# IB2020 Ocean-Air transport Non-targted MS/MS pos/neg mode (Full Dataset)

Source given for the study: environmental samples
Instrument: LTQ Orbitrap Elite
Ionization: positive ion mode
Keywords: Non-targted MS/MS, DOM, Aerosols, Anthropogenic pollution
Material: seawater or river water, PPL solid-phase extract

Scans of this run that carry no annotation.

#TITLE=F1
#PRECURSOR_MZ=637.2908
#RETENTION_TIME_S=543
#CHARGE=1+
| m/z | Height |
| ---: | ---: |
| 261.1290 | 4 |
| 305.1569 | 2 |
| 323.1224 | 4 |
| 357.2230 | 4 |
| 509.3071 | 3 |
| 557.3632 | 100 |
| 601.3898 | 20 |
END

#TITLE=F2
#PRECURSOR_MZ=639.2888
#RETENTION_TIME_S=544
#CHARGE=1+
| m/z | Height |
| ---: | ---: |
| 89.0594 | 4 |
| 133.0859 | 3 |
| 261.1301 | 4 |
| 296.2309 | 2 |
| 305.1574 | 3 |
| 325.1205 | 3 |
| 339.2517 | 9 |
| 340.2545 | 14 |
| 357.2246 | 3 |
| 377.1763 | 12 |
| 457.1445 | 7 |
| 557.3627 | 100 |
| 559.3703 | 7 |
| 579.2554 | 2 |
| 598.3588 | 5 |
| 598.8593 | 5 |
| 601.3885 | 23 |
| 603.3876 | 4 |
END

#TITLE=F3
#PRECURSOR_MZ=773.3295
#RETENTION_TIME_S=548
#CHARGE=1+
| m/z | Height |
| ---: | ---: |
| 133.0862 | 2 |
| 349.1806 | 5 |
| 367.1118 | 3 |
| 437.2330 | 2 |
| 445.2772 | 3 |
| 531.3112 | 7 |
| 645.4152 | 100 |
END

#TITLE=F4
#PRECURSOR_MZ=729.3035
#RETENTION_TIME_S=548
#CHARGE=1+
| m/z | Height |
| ---: | ---: |
| 303.1402 | 3 |
| 305.1565 | 5 |
| 323.0865 | 3 |
| 367.1121 | 3 |
| 393.2063 | 5 |
| 401.2480 | 6 |
| 455.1635 | 3 |
| 487.2842 | 3 |
| 601.3889 | 100 |
END

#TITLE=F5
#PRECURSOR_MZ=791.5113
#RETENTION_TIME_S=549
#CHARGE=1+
| m/z | Height |
| ---: | ---: |
| 463.2440 | 1 |
| 479.2441 | 10 |
| 480.2465 | 3 |
| 481.2567 | 2 |
| 665.3853 | 3 |
| 666.3898 | 1 |
| 791.5092 | 100 |
END

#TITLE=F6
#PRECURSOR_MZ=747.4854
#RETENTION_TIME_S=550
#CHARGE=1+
| m/z | Height |
| ---: | ---: |
| 419.2232 | 1 |
| 435.2182 | 13 |
| 436.2224 | 5 |
| 437.2323 | 3 |
| 438.2374 | 1 |
| 621.3563 | 3 |
| 622.3574 | 1 |
| 713.4352 | 1 |
| 747.4847 | 100 |
END

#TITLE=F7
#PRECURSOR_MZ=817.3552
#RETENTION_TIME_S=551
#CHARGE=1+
| m/z | Height |
| ---: | ---: |
| 349.1812 | 4 |
| 367.1085 | 4 |
| 391.1900 | 4 |
| 393.2068 | 8 |
| 411.1335 | 2 |
| 489.3003 | 9 |
| 503.1038 | 2 |
| 689.4408 | 100 |
| 689.6032 | 3 |
END

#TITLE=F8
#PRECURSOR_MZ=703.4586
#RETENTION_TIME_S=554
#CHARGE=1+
| m/z | Height |
| ---: | ---: |
| 391.1916 | 18 |
| 392.1951 | 4 |
| 393.2066 | 2 |
| 703.4567 | 100 |
END

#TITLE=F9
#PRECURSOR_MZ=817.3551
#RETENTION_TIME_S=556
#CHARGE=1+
| m/z | Height |
| ---: | ---: |
| 349.1849 | 2 |
| 367.1123 | 2 |
| 375.1987 | 3 |
| 393.2078 | 13 |
| 503.1088 | 15 |
| 577.3157 | 2 |
| 689.4407 | 100 |
END

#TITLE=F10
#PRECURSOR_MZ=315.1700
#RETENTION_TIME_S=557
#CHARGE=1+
| m/z | Height |
| ---: | ---: |
| 114.9607 | 3 |
| 115.9669 | 2 |
| 116.9733 | 2 |
| 153.1017 | 3 |
| 154.1078 | 40 |
| 155.1113 | 3 |
| 170.0849 | 74 |
| 171.0884 | 6 |
| 181.0858 | 2 |
| 186.1641 | 3 |
| 315.1696 | 100 |
END

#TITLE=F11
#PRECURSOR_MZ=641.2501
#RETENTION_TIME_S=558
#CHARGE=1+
| m/z | Height |
| ---: | ---: |
| 305.1552 | 3 |
| 323.0856 | 5 |
| 367.1110 | 8 |
| 411.1376 | 7 |
| 429.3167 | 3 |
| 455.1624 | 27 |
| 455.3303 | 3 |
| 473.3400 | 7 |
| 499.3582 | 17 |
| 513.3367 | 23 |
| 517.3671 | 7 |
| 535.2984 | 5 |
| 553.3018 | 3 |
| 561.3937 | 100 |
| 605.3832 | 12 |
| 623.3491 | 13 |
END

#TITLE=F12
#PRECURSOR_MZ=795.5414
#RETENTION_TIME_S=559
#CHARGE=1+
| m/z | Height |
| ---: | ---: |
| 437.2341 | 1 |
| 795.5411 | 100 |
END
